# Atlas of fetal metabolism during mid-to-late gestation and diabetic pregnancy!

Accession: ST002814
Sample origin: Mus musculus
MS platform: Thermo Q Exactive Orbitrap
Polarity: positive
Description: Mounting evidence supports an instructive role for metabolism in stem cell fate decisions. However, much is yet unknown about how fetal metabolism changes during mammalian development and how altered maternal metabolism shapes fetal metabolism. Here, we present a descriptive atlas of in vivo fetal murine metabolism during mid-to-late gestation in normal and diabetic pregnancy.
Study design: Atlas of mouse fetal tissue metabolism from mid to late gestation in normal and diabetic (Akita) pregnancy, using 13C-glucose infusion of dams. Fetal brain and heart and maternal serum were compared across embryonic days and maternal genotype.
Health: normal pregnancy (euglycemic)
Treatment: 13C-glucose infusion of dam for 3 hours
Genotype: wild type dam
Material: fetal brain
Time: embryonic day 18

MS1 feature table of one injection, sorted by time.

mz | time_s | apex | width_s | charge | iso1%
177.9934 | 771 | 9.0e3 | 219 | - | -
428.0359 | 771 | 8.2e3 | 98 | - | -
195.9740 | 771 | 8.0e3 | 198 | - | -
123.0072 | 771 | 7.9e3 | 209 | - | -
196.0392 | 771 | 6.1e3 | 166 | - | -
164.0667 | 775 | 1.6e5 | 392 | - | -
123.0404 | 775 | 1.1e5 | 408 | - | -
180.0442 | 775 | 4.2e4 | 251 | - | -
175.1514 | 775 | 3.5e4 | 24 | - | -
218.9839 | 775 | 1.9e4 | 152 | - | -
291.0680 | 775 | 1.8e4 | 190 | - | -
96.9577 | 775 | 1.3e4 | 222 | - | -
242.9990 | 775 | 9.1e3 | 177 | - | -
396.9136 | 775 | 8.5e3 | 198 | - | -
188.0917 | 775 | 6.3e3 | 212 | - | -
176.0547 | 775 | 5.9e3 | 24 | - | -
220.1325 | 775 | 5.7e3 | 156 | - | -
191.1276 | 775 | 5.4e3 | 103 | - | -
186.9116 | 775 | 4.8e3 | 67 | - | -
139.0178 | 778 | 1.5e5 | 212 | - | -
142.9480 | 778 | 5.1e4 | 222 | - | -
252.1628 | 778 | 1.5e4 | 24 | - | -
179.0274 | 778 | 9.0e3 | 194 | - | -
158.9218 | 778 | 8.6e3 | 141 | - | -
198.9430 | 778 | 7.8e3 | 74 | - | -
179.0103 | 778 | 6.7e3 | 212 | - | -
260.0101 | 778 | 6.5e3 | 138 | - | -
153.0908 | 778 | 6.0e3 | 226 | - | -
342.1692 | 778 | 5.7e3 | 21 | - | -
195.0050 | 778 | 5.6e3 | 170 | - | -
284.2943 | 778 | 4.4e3 | 45 | - | -
157.0283 | 782 | 1.1e4 | 266 | - | -
400.8865 | 782 | 9.5e3 | 63 | - | -
211.1166 | 782 | 9.4e3 | 21 | - | -
322.9095 | 782 | 8.7e3 | 81 | - | -
145.0970 | 782 | 6.7e3 | 250 | - | -
336.9144 | 782 | 6.6e3 | 14 | - | -
150.0266 | 782 | 4.8e3 | 28 | - | -
280.2628 | 782 | 4.5e3 | 68 | - | -
274.0564 | 785 | 1.7e4 | 191 | - | -
220.9249 | 785 | 1.7e4 | 149 | - | -
201.9726 | 785 | 1.3e4 | 155 | - | -
144.1130 | 785 | 9.5e3 | 25 | - | -
391.9597 | 785 | 7.4e3 | 78 | - | -
225.1226 | 785 | 5.7e3 | 180 | - | -
161.9986 | 785 | 4.8e3 | 96 | - | -
190.1317 | 789 | 1.5e4 | 25 | - | -
223.9540 | 789 | 1.4e4 | 198 | - | -
180.0616 | 789 | 1.2e4 | 169 | - | -
189.1636 | 789 | 9.1e3 | 17 | - | -
215.0158 | 789 | 7.8e3 | 158 | - | -
318.9380 | 789 | 6.2e3 | 142 | - | -
185.1535 | 789 | 3.8e3 | 64 | - | -
451.1184 | 792 | 4.9e4 | 21 | 1 | 28
212.0635 | 792 | 3.4e4 | 14 | - | -
473.1008 | 792 | 2.1e4 | 21 | - | -
189.1230 | 792 | 6.2e3 | 198 | - | -
157.0800 | 792 | 5.9e3 | 92 | - | -
180.9039 | 792 | 5.8e3 | 74 | - | -
134.0447 | 796 | 5.9e3 | 198 | - | -
91.0543 | 796 | 4.4e3 | 43 | - | -
217.9497 | 799 | 1.5e4 | 183 | - | -
152.0704 | 799 | 5.6e3 | 202 | - | -
104.0594 | 806 | 6.7e3 | 138 | - | -
188.9576 | 806 | 4.0e3 | 29 | - | -
193.0946 | 810 | 6.2e4 | 195 | 1 | 7
203.0525 | 810 | 1.1e4 | 195 | - | -
274.9306 | 810 | 6.9e3 | 131 | - | -
198.1122 | 810 | 5.5e3 | 202 | - | -
239.9320 | 813 | 7.3e3 | 212 | - | -
399.1437 | 813 | 7.0e3 | 181 | - | -
216.1231 | 813 | 4.4e3 | 79 | - | -
340.0281 | 817 | 5.2e3 | 36 | - | -
142.1226 | 817 | 4.7e3 | 46 | - | -
299.3048 | 817 | 4.1e3 | 36 | - | -
198.0074 | 817 | 3.7e3 | 54 | - | -
313.9826 | 820 | 7.2e3 | 162 | - | -
212.0154 | 824 | 3.8e4 | 36 | - | -
261.1204 | 824 | 3.2e4 | 229 | - | -
312.9996 | 824 | 7.6e3 | 177 | - | -
144.1382 | 824 | 4.7e3 | 14 | - | -
454.8686 | 824 | 4.6e3 | 57 | - | -
173.1363 | 824 | 4.4e3 | 60 | - | -
212.0728 | 828 | 8.3e3 | 82 | - | -
274.1755 | 828 | 5.4e3 | 100 | - | -
303.9020 | 828 | 4.5e3 | 35 | - | -
199.0144 | 828 | 4.2e3 | 82 | - | -
236.1122 | 828 | 4.1e3 | 43 | - | -
274.9587 | 831 | 7.0e4 | 25 | - | -
262.8877 | 831 | 6.4e4 | 25 | - | -
284.8696 | 831 | 3.3e4 | 29 | - | -
279.9142 | 831 | 3.3e4 | 32 | - | -
360.9053 | 831 | 8.9e3 | 22 | - | -
325.8957 | 831 | 8.2e3 | 22 | - | -
320.9274 | 831 | 6.2e3 | 25 | - | -
344.9280 | 831 | 6.0e3 | 18 | - | -
469.0197 | 831 | 5.6e3 | 18 | - | -
278.8613 | 831 | 5.6e3 | 22 | - | -
142.0517 | 831 | 5.6e3 | 167 | - | -
113.0712 | 831 | 4.4e3 | 170 | - | -
212.1113 | 835 | 9.0e3 | 202 | - | -
306.8515 | 835 | 8.9e3 | 29 | - | -
366.9099 | 835 | 7.6e3 | 18 | - | -
300.8434 | 835 | 6.7e3 | 14 | - | -
709.7907 | 835 | 6.0e3 | 36 | - | -
490.8921 | 835 | 5.5e3 | 18 | - | -
342.2012 | 835 | 5.3e3 | 103 | - | -
118.0907 | 835 | 5.0e3 | 21 | - | -
171.1203 | 835 | 4.7e3 | 181 | - | -
286.2007 | 835 | 4.5e3 | 146 | - | -
226.1795 | 835 | 4.3e3 | 139 | - | -
104.0745 | 835 | 4.0e3 | 32 | - | -
300.2007 | 835 | 3.9e3 | 43 | - | -
416.8716 | 842 | 6.1e3 | 18 | - | -
103.0870 | 842 | 4.8e3 | 21 | - | -
337.8982 | 846 | 1.2e5 | 25 | - | -
354.9248 | 846 | 9.0e4 | 25 | - | -
359.8801 | 846 | 3.3e4 | 29 | - | -
342.8537 | 846 | 3.2e4 | 25 | - | -
364.8355 | 846 | 2.6e4 | 29 | - | -
400.8953 | 846 | 1.0e4 | 21 | - | -
386.8173 | 846 | 8.6e3 | 21 | - | -
405.8495 | 846 | 8.0e3 | 21 | - | -
212.0613 | 849 | 4.6e4 | 36 | - | -
212.1383 | 849 | 1.2e4 | 28 | - | -
277.0944 | 849 | 7.8e3 | 191 | - | -
212.0120 | 853 | 5.0e4 | 39 | - | -
118.0523 | 853 | 7.3e3 | 277 | - | -
171.0533 | 853 | 5.0e3 | 82 | - | -
284.9875 | 853 | 4.5e3 | 117 | - | -
187.1075 | 853 | 4.0e3 | 39 | - | -
153.0505 | 853 | 3.9e3 | 32 | - | -
141.0508 | 856 | 4.2e4 | 248 | - | -
197.0085 | 856 | 1.5e4 | 180 | - | -
212.1276 | 860 | 4.6e4 | 18 | - | -
122.0064 | 860 | 4.2e4 | 229 | - | -
290.0340 | 860 | 1.2e4 | 215 | - | -
621.5685 | 860 | 7.3e3 | 75 | - | -
104.0824 | 860 | 5.7e3 | 121 | - | -
290.9048 | 860 | 5.3e3 | 89 | - | -
150.0265 | 860 | 4.0e3 | 68 | - | -
190.9571 | 860 | 3.8e3 | 60 | - | -
136.0214 | 864 | 3.7e4 | 36 | - | -
206.1389 | 864 | 3.8e3 | 32 | - | -
155.9816 | 864 | 3.7e3 | 21 | - | -
212.0151 | 867 | 4.6e4 | 25 | - | -
212.1788 | 867 | 4.5e4 | 39 | - | -
104.0998 | 867 | 5.4e3 | 29 | - | -
331.0014 | 867 | 3.5e3 | 53 | - | -
100.0247 | 871 | 4.8e3 | 170 | - | -
117.0912 | 871 | 4.1e3 | 67 | - | -
212.0625 | 874 | 3.6e4 | 29 | - | -
434.8909 | 874 | 2.0e4 | 29 | - | -
417.8644 | 874 | 8.8e3 | 21 | - | -
280.9831 | 874 | 7.9e3 | 190 | - | -
497.8867 | 874 | 6.4e3 | 14 | - | -
439.8463 | 874 | 6.0e3 | 14 | - | -
177.0858 | 874 | 4.5e3 | 36 | - | -
212.9854 | 874 | 3.9e3 | 36 | - | -
118.0907 | 878 | 4.4e3 | 95 | - | -
171.1720 | 881 | 6.2e3 | 152 | - | -
354.0349 | 881 | 4.0e3 | 95 | - | -
201.1122 | 885 | 5.8e3 | 226 | - | -
419.9141 | 885 | 5.7e3 | 113 | - | -
187.1075 | 885 | 4.5e3 | 64 | - | -
103.0870 | 885 | 3.9e3 | 25 | - | -
136.0214 | 888 | 3.6e4 | 25 | - | -
239.9637 | 888 | 9.9e3 | 202 | - | -
212.0780 | 888 | 8.8e3 | 82 | - | -
257.9668 | 888 | 7.3e3 | 153 | - | -
270.1805 | 888 | 4.5e3 | 96 | - | -
91.0544 | 888 | 4.2e3 | 36 | - | -
236.1123 | 888 | 3.9e3 | 46 | - | -
193.0015 | 888 | 3.7e3 | 29 | - | -
284.1962 | 892 | 2.1e4 | 163 | - | -
256.9830 | 892 | 8.6e3 | 190 | - | -
223.9797 | 892 | 6.3e3 | 117 | - | -
331.9435 | 892 | 4.8e3 | 68 | - | -
143.0701 | 892 | 4.2e3 | 53 | - | -
375.9245 | 892 | 4.1e3 | 50 | - | -
153.9576 | 892 | 3.8e3 | 46 | - | -
257.1528 | 895 | 4.0e4 | 142 | - | -
403.9369 | 895 | 6.8e3 | 163 | - | -
240.9976 | 895 | 6.0e3 | 166 | - | -
325.9599 | 895 | 4.6e3 | 99 | - | -
380.1907 | 895 | 4.0e3 | 46 | - | -
437.9241 | 899 | 7.5e3 | 163 | - | -
275.9775 | 899 | 6.9e3 | 153 | - | -
352.9707 | 899 | 5.7e3 | 114 | - | -
308.9990 | 899 | 4.3e3 | 56 | - | -
278.2108 | 899 | 3.8e3 | 46 | - | -
196.1177 | 902 | 3.8e3 | 21 | - | -
347.9807 | 906 | 4.6e3 | 75 | - | -
249.1957 | 906 | 4.2e3 | 64 | - | -
206.1389 | 906 | 4.2e3 | 35 | - | -
92.0710 | 906 | 3.7e3 | 21 | - | -
250.9937 | 910 | 3.0e4 | 145 | - | -
370.9812 | 910 | 1.5e4 | 170 | - | -
373.9442 | 910 | 1.3e4 | 124 | - | -
247.9824 | 910 | 7.3e3 | 181 | - | -
171.9927 | 910 | 7.3e3 | 95 | - | -
453.9021 | 910 | 7.2e3 | 149 | - | -
216.0478 | 910 | 7.0e3 | 156 | - | -
545.9978 | 910 | 6.6e3 | 92 | - | -
156.9904 | 910 | 6.0e3 | 96 | - | -
260.9971 | 910 | 5.5e3 | 99 | - | -
198.0165 | 910 | 5.0e3 | 35 | - | -
116.0021 | 910 | 4.8e3 | 156 | - | -
250.1795 | 910 | 4.3e3 | 35 | - | -
450.0093 | 910 | 4.0e3 | 39 | - | -
300.2009 | 910 | 3.7e3 | 64 | - | -
91.0542 | 910 | 3.7e3 | 46 | - | -
212.1757 | 913 | 5.7e4 | 35 | - | -
251.9777 | 913 | 2.1e4 | 160 | - | -
212.0737 | 913 | 1.0e4 | 159 | - | -
199.9796 | 913 | 6.1e3 | 113 | - | -
294.0246 | 913 | 6.0e3 | 149 | - | -
99.0557 | 913 | 4.8e3 | 91 | - | -
197.0167 | 917 | 6.0e4 | 170 | - | -
198.0008 | 917 | 3.1e4 | 181 | - | -
274.9934 | 917 | 2.6e4 | 156 | - | -
346.9811 | 917 | 2.6e4 | 170 | - | -
378.8997 | 917 | 1.7e4 | 156 | 1 | 24
274.9434 | 917 | 1.5e4 | 138 | - | -
269.0039 | 917 | 1.0e4 | 127 | - | -
277.9569 | 917 | 1.0e4 | 163 | - | -
221.0167 | 917 | 9.8e3 | 212 | - | -
162.0704 | 917 | 9.1e3 | 190 | - | -
240.0476 | 917 | 7.0e3 | 174 | - | -
432.8863 | 917 | 5.7e3 | 160 | - | -
245.0195 | 917 | 4.7e3 | 96 | - | -
274.2732 | 917 | 4.1e3 | 67 | - | -
199.0144 | 917 | 4.1e3 | 25 | - | -
209.0686 | 920 | 4.1e4 | 188 | - | -
173.0168 | 920 | 1.4e4 | 142 | - | -
233.9673 | 920 | 1.3e4 | 156 | - | -
311.9441 | 920 | 8.0e3 | 177 | - | -
304.9362 | 920 | 7.4e3 | 194 | - | -
322.9096 | 920 | 5.7e3 | 38 | - | -
161.0919 | 920 | 4.3e3 | 39 | - | -
351.9365 | 924 | 2.9e4 | 159 | 1 | 16
375.9365 | 924 | 1.9e4 | 194 | - | -
452.8799 | 924 | 1.1e4 | 110 | - | -
212.0781 | 924 | 8.6e3 | 80 | - | -
454.8683 | 924 | 5.2e3 | 96 | - | -
190.1437 | 924 | 4.7e3 | 170 | - | -
340.0280 | 924 | 4.5e3 | 102 | - | -
103.0869 | 924 | 4.3e3 | 60 | - | -
299.3049 | 924 | 4.3e3 | 18 | - | -
300.9223 | 927 | 1.0e4 | 131 | - | -
212.1197 | 927 | 6.7e3 | 142 | - | -
356.0051 | 927 | 6.4e3 | 201 | - | -
335.1567 | 927 | 5.7e3 | 188 | - | -
313.9541 | 927 | 5.2e3 | 138 | - | -
194.0980 | 927 | 5.1e3 | 85 | - | -
203.9933 | 927 | 4.3e3 | 88 | - | -
538.8380 | 927 | 4.1e3 | 46 | - | -
273.9595 | 931 | 4.4e4 | 138 | - | -
156.0025 | 931 | 5.0e3 | 77 | - | -
235.9773 | 931 | 4.8e3 | 67 | - | -
419.8919 | 931 | 4.5e3 | 63 | - | -
173.1363 | 931 | 4.0e3 | 81 | - | -
226.1072 | 931 | 3.8e3 | 74 | - | -
196.1176 | 931 | 3.7e3 | 49 | - | -
297.9595 | 934 | 2.9e4 | 184 | - | -
174.0008 | 934 | 1.5e4 | 166 | - | -
405.1987 | 934 | 7.9e3 | 236 | - | -
251.0541 | 934 | 6.0e3 | 188 | - | -
337.9401 | 934 | 4.4e3 | 74 | - | -
137.9837 | 938 | 4.2e4 | 229 | - | -
212.0520 | 938 | 1.2e4 | 80 | - | -
178.9027 | 938 | 6.9e3 | 205 | - | -
102.0133 | 938 | 5.8e3 | 145 | - | -
159.1621 | 938 | 4.9e3 | 42 | - | -
374.9025 | 941 | 2.5e4 | 124 | - | -
418.8922 | 941 | 2.3e4 | 124 | - | -
202.0684 | 941 | 1.8e4 | 202 | - | -
199.9958 | 941 | 1.2e4 | 134 | - | -
438.8394 | 941 | 7.3e3 | 88 | - | -
167.1065 | 941 | 5.2e3 | 215 | - | -
144.0428 | 941 | 5.2e3 | 138 | - | -
185.1536 | 941 | 4.5e3 | 70 | - | -
150.0265 | 941 | 4.2e3 | 74 | - | -
370.2326 | 941 | 4.1e3 | 92 | - | -
126.0526 | 945 | 2.0e4 | 95 | - | -
359.9212 | 945 | 6.9e3 | 140 | - | -
400.8840 | 945 | 5.6e3 | 102 | - | -
104.0428 | 945 | 5.4e3 | 28 | - | -
200.2009 | 945 | 5.2e3 | 127 | - | -
220.9191 | 945 | 4.9e3 | 135 | - | -
171.0533 | 945 | 4.4e3 | 28 | - | -
261.9455 | 948 | 7.3e3 | 205 | - | -
212.1209 | 948 | 6.0e3 | 28 | - | -
140.9589 | 948 | 5.7e3 | 181 | - | -
238.8981 | 948 | 4.8e3 | 35 | - | -
92.0710 | 948 | 4.3e3 | 25 | - | -
177.0857 | 948 | 3.9e3 | 42 | - | -
212.0618 | 952 | 4.4e4 | 84 | - | -
219.9825 | 952 | 3.4e4 | 137 | - | -
296.9255 | 952 | 2.7e4 | 63 | - | -
120.0237 | 952 | 1.1e4 | 165 | - | -
118.0725 | 952 | 7.2e3 | 246 | - | -
136.9462 | 952 | 6.8e3 | 195 | - | -
437.8982 | 952 | 5.0e3 | 99 | - | -
215.1571 | 952 | 3.9e3 | 21 | - | -
222.9207 | 955 | 7.1e3 | 205 | - | -
217.0818 | 955 | 5.4e3 | 205 | - | -
259.9425 | 955 | 3.9e3 | 39 | - | -
171.1725 | 959 | 5.8e3 | 42 | - | -
458.8850 | 959 | 5.6e3 | 49 | - | -
226.0974 | 959 | 4.0e3 | 28 | - | -
299.3049 | 959 | 3.9e3 | 25 | - | -
212.0596 | 962 | 4.2e4 | 42 | - | -
212.1269 | 962 | 4.1e4 | 48 | - | -
340.9150 | 962 | 1.9e4 | 74 | - | -
406.8866 | 962 | 1.7e4 | 46 | - | -
222.9460 | 962 | 7.0e3 | 106 | - | -
180.9039 | 962 | 5.2e3 | 77 | - | -
536.8621 | 962 | 5.0e3 | 53 | - | -
278.9273 | 962 | 3.9e3 | 21 | - | -
111.0807 | 962 | 3.4e3 | 42 | - | -
120.9724 | 966 | 5.6e4 | 215 | 1 | 13
162.9289 | 966 | 5.0e4 | 130 | - | -
203.9555 | 966 | 4.2e4 | 134 | - | -
164.9299 | 966 | 4.1e4 | 60 | - | -
256.0584 | 966 | 3.4e4 | 119 | - | -
195.9826 | 966 | 2.5e4 | 113 | - | -
136.9497 | 966 | 2.4e4 | 102 | - | -
422.8640 | 966 | 1.4e4 | 60 | - | -
218.8951 | 966 | 1.4e4 | 67 | - | -
166.9747 | 966 | 1.3e4 | 105 | - | -
187.9445 | 966 | 1.2e4 | 56 | - | -
378.8737 | 966 | 9.8e3 | 57 | - | -
215.9732 | 966 | 9.4e3 | 81 | - | -
196.9667 | 966 | 9.3e3 | 113 | - | -
198.9616 | 966 | 8.0e3 | 49 | - | -
384.9046 | 966 | 8.0e3 | 81 | - | -
212.1145 | 966 | 6.9e3 | 25 | - | -
161.9986 | 966 | 6.6e3 | 88 | - | -
160.9012 | 966 | 6.0e3 | 28 | - | -
240.9183 | 966 | 5.9e3 | 42 | - | -
258.9279 | 966 | 4.7e3 | 39 | - | -
95.0400 | 966 | 4.5e3 | 28 | - | -
144.1382 | 966 | 4.3e3 | 88 | - | -
214.9389 | 966 | 4.0e3 | 25 | - | -
212.1791 | 970 | 3.7e4 | 53 | - | -
218.9484 | 970 | 3.0e4 | 49 | - | -
212.1306 | 970 | 2.6e4 | 52 | - | -
284.8664 | 970 | 7.4e3 | 49 | - | -
260.9116 | 970 | 7.3e3 | 60 | - | -
178.9685 | 970 | 7.0e3 | 74 | - | -
242.9098 | 970 | 5.7e3 | 28 | - | -
225.9668 | 970 | 4.9e3 | 25 | - | -
212.0140 | 973 | 4.4e4 | 35 | - | -
188.9413 | 973 | 1.3e4 | 53 | - | -
262.9377 | 973 | 1.2e4 | 35 | - | -
306.9278 | 973 | 8.3e3 | 49 | - | -
264.9330 | 973 | 7.6e3 | 35 | - | -
462.8570 | 973 | 6.7e3 | 46 | - | -
215.0761 | 973 | 6.4e3 | 208 | - | -
384.8788 | 973 | 5.9e3 | 25 | - | -
174.1487 | 973 | 5.7e3 | 95 | - | -
244.9022 | 973 | 4.8e3 | 39 | - | -
167.0468 | 973 | 4.2e3 | 28 | - | -
186.9438 | 977 | 1.0e5 | 53 | - | -
202.9214 | 977 | 1.0e5 | 53 | - | -
226.9361 | 977 | 8.3e4 | 35 | 1 | 11
268.8927 | 977 | 7.1e4 | 38 | - | -
140.9713 | 977 | 5.4e4 | 66 | - | -
362.8968 | 977 | 1.9e4 | 46 | - | -
186.9117 | 977 | 1.8e4 | 42 | - | -
296.0508 | 977 | 1.6e4 | 56 | - | -
340.0405 | 977 | 1.1e4 | 59 | - | -
328.9094 | 977 | 1.0e4 | 31 | - | -
159.9955 | 977 | 9.9e3 | 49 | - | -
284.9195 | 977 | 9.3e3 | 25 | - | -
298.9213 | 977 | 8.2e3 | 63 | - | -
280.9107 | 977 | 8.1e3 | 35 | - | -
212.1362 | 977 | 8.0e3 | 55 | - | -
204.9223 | 977 | 7.5e3 | 38 | - | -
528.8287 | 977 | 6.7e3 | 35 | - | -
450.8498 | 977 | 6.7e3 | 14 | - | -
490.8686 | 977 | 6.5e3 | 14 | - | -
424.0225 | 977 | 5.9e3 | 21 | - | -
212.0750 | 977 | 5.7e3 | 25 | - | -
188.0270 | 977 | 4.9e3 | 35 | - | -
164.9204 | 977 | 4.2e3 | 46 | - | -
292.9076 | 980 | 5.6e4 | 25 | 1 | 15
206.9431 | 980 | 3.9e4 | 38 | - | -
308.8852 | 980 | 3.1e4 | 28 | - | -
180.9637 | 980 | 2.7e4 | 42 | - | -
250.9326 | 980 | 2.7e4 | 28 | - | -
374.8563 | 980 | 2.3e4 | 21 | - | -
228.9506 | 980 | 2.1e4 | 66 | - | -
226.9039 | 980 | 1.9e4 | 28 | - | -
184.9611 | 980 | 1.5e4 | 66 | - | -
362.0222 | 980 | 1.2e4 | 32 | - | -
266.8963 | 980 | 1.1e4 | 25 | - | -
402.0148 | 980 | 9.7e3 | 35 | - | -
352.8748 | 980 | 7.0e3 | 17 | - | -
